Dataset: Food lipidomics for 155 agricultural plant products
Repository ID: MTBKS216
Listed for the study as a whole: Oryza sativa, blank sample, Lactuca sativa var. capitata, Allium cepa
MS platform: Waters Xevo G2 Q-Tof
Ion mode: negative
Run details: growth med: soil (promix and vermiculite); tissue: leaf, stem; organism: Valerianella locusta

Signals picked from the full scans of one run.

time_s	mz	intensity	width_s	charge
57	160.846	1.8e2	2	-
57	169.879	2.5e2	3	-
58	255.821	4.7e2	5	-
58	223.838	2.4e2	4	-
58	353.092	8.2e2	3	-
58	477.943	3.2e2	2	-
58	178.984	2.4e2	2	-
58	191.056	8.6e2	3	-
58	265.144	8.1e2	2	-
58	144.885	3.4e2	1	-
59	158.975	5.2e2	2	-
59	182.841	2.8e2	2	-
60	132.871	4.4e2	2	-
60	136.862	2.1e2	3	-
60	322.718	4.0e2	2	-
60	136.866	2.0e2	5	-
60	513.111	1.9e2	3	-
60	178.980	2.9e2	2	-
60	174.956	2.4e2	1	-
60	210.946	4.1e2	2	-
60	257.823	3.6e2	5	-
60	515.118	3.4e2	2	1
61	263.886	2.0e2	2	-
61	255.826	4.2e2	2	-
61	142.883	2.2e2	4	-
62	514.112	3.0e2	2	-
62	341.046	2.4e2	4	-
62	307.197	3.0e2	2	-
62	162.844	2.5e2	1	-
62	109.041	6.9e2	2	-
62	132.869	2.7e2	2	-
63	160.843	4.9e2	3	-
63	134.862	2.7e2	2	-
63	303.942	3.1e2	3	-
63	191.056	5.1e2	3	-
63	320.718	4.4e2	10	-
63	261.888	5.1e2	5	-
64	162.836	2.4e2	2	-
64	279.855	2.3e2	2	-
64	257.816	4.2e2	2	-
64	531.283	2.7e2	2	-
64	125.874	2.5e2	6	-
64	513.098	2.2e2	2	-
64	223.845	2.1e2	2	-
64	187.862	1.9e2	2	-
64	195.808	4.4e2	3	-
64	353.088	8.6e2	6	-
64	144.882	2.7e2	2	-
65	197.807	3.6e2	3	-
65	515.114	2.4e2	2	-
65	210.951	4.3e2	2	-
65	351.077	3.6e2	2	-
65	695.462	2.6e2	3	-
66	515.125	4.3e2	4	-
66	324.721	2.7e2	2	-
66	137.008	2.5e2	3	-
66	322.712	6.1e2	2	-
66	255.823	4.8e2	2	-
66	307.193	3.0e2	4	-
66	106.042	2.2e2	1	-
66	182.839	2.1e2	2	-
67	252.998	3.2e2	3	-
67	136.054	2.1e2	3	-
67	107.026	2.2e2	4	-
68	162.840	2.2e2	2	-
68	162.834	3.4e2	2	-
68	137.007	3.1e2	1	-
69	123.057	4.0e2	3	-
69	318.720	2.3e2	5	-
69	144.919	4.5e2	1	-
69	513.103	4.3e2	2	-
69	160.839	3.8e2	4	-
69	195.812	2.9e2	2	-
70	291.197	6.3e2	2	-
70	160.843	2.0e2	3	-
70	294.217	3.8e2	2	-
70	309.176	2.6e2	2	-
70	259.817	2.5e2	2	-
70	320.725	4.8e2	3	-
70	162.842	2.3e2	2	-
71	257.819	7.0e2	5	-
71	125.872	2.0e2	3	-
71	206.979	1.9e2	4	-
71	197.805	3.4e2	2	-
71	137.009	1.9e2	3	-
71	142.884	2.1e2	1	-
72	351.075	5.2e2	4	-
72	261.890	3.4e2	2	-
72	191.061	2.5e2	3	-
73	255.827	2.7e2	3	-
73	341.054	2.5e2	2	-
73	311.167	4.2e2	2	-
73	255.821	5.5e2	4	-
73	711.338	4.0e2	3	-
74	137.013	2.7e2	1	-
74	158.975	6.5e2	1	-
74	675.367	5.4e2	3	-
74	322.715	4.0e2	4	-
74	324.716	2.6e2	3	-
74	297.869	2.5e2	1	-
74	142.884	1.9e2	2	-
74	261.892	3.4e2	2	-
74	197.814	2.8e2	2	-
74	199.805	2.0e2	6	-
75	206.973	2.6e2	1	-
75	353.093	3.9e2	1	-
75	134.865	2.6e2	2	-
75	144.926	2.2e2	4	-
75	299.868	2.2e2	1	-
75	162.837	4.4e2	2	-
75	223.840	2.7e2	3	-
75	148.049	2.6e2	2	-
75	573.292	2.7e2	2	-
75	341.048	2.2e2	3	-
76	562.319	3.1e2	3	-
76	515.125	3.1e2	3	-
76	191.057	2.4e2	2	-
76	676.373	2.3e2	3	-
76	675.355	7.0e2	2	-
76	174.955	2.1e2	2	-
76	723.382	3.2e2	2	-
76	669.458	2.3e2	2	-
76	351.076	3.1e2	2	-
77	257.815	4.4e2	3	-
77	320.715	3.9e2	2	-
78	197.809	3.9e2	6	-
78	137.007	4.9e2	1	-
78	513.114	2.9e2	2	-
78	158.978	5.3e2	2	-
78	263.893	3.8e2	3	-
78	195.810	3.7e2	6	-
78	341.041	3.1e2	2	-
78	671.461	2.2e2	4	-
79	255.824	5.8e2	2	-
79	191.053	4.4e2	2	-
79	134.869	2.7e2	1	-
79	297.867	2.9e2	3	-
79	256.954	2.4e2	2	-
80	695.465	2.0e2	3	-
80	474.268	2.8e2	2	-
80	263.889	4.6e2	3	-
80	132.869	2.8e2	2	-
80	142.884	2.0e2	2	-
80	206.975	2.0e2	3	-
81	257.820	5.0e2	8	-
81	199.806	3.5e2	4	-
81	259.818	1.8e2	3	-
81	106.039	2.4e2	4	-
81	299.868	2.0e2	5	-
82	197.806	6.8e2	1	-
82	339.923	3.7e2	3	-
82	322.713	3.8e2	4	-
82	320.716	3.4e2	3	-
82	513.106	3.1e2	3	-
82	162.843	2.5e2	3	-
82	696.475	2.0e2	3	-
82	142.879	2.6e2	2	-
83	259.825	2.3e2	3	-
83	353.087	6.6e2	3	-
83	515.120	3.1e2	3	-
83	303.937	4.3e2	1	-
84	195.812	3.9e2	3	-
84	132.869	3.2e2	2	-
84	137.011	3.1e2	3	-
84	515.130	3.1e2	3	-
84	134.864	2.3e2	3	-
84	354.094	2.0e2	4	-
85	144.881	3.2e2	4	-
85	353.092	4.4e2	2	-
85	688.243	3.1e2	5	-
86	125.872	3.5e2	1	-
86	169.877	1.8e2	1	-
86	687.241	8.8e2	5	-
86	197.807	6.6e2	1	-
86	261.892	6.2e2	5	-
86	162.837	3.4e2	3	-
86	109.040	7.4e2	9	-
86	174.955	2.7e2	4	-
86	696.470	2.0e2	3	-
86	689.235	1.9e2	3	-
86	809.474	2.4e2	2	-
87	399.923	1.9e2	2	-
87	106.040	1.9e2	2	-
87	297.868	2.9e2	3	-
87	195.804	2.4e2	2	-
87	134.863	2.2e2	4	-
87	324.716	2.1e2	2	-
87	221.843	8.6e2	27	-
87	137.007	4.0e2	6	-
87	277.217	3.0e2	1	-
88	551.280	7.1e2	3	-
88	142.882	3.4e2	5	-
88	223.843	2.4e2	1	-
88	293.179	3.7e2	2	-
88	195.813	5.8e2	2	-
88	199.805	3.7e2	1	-
88	674.151	3.2e2	3	-
88	318.721	2.4e2	2	-
89	640.171	4.0e2	4	1
89	322.716	4.5e2	5	-
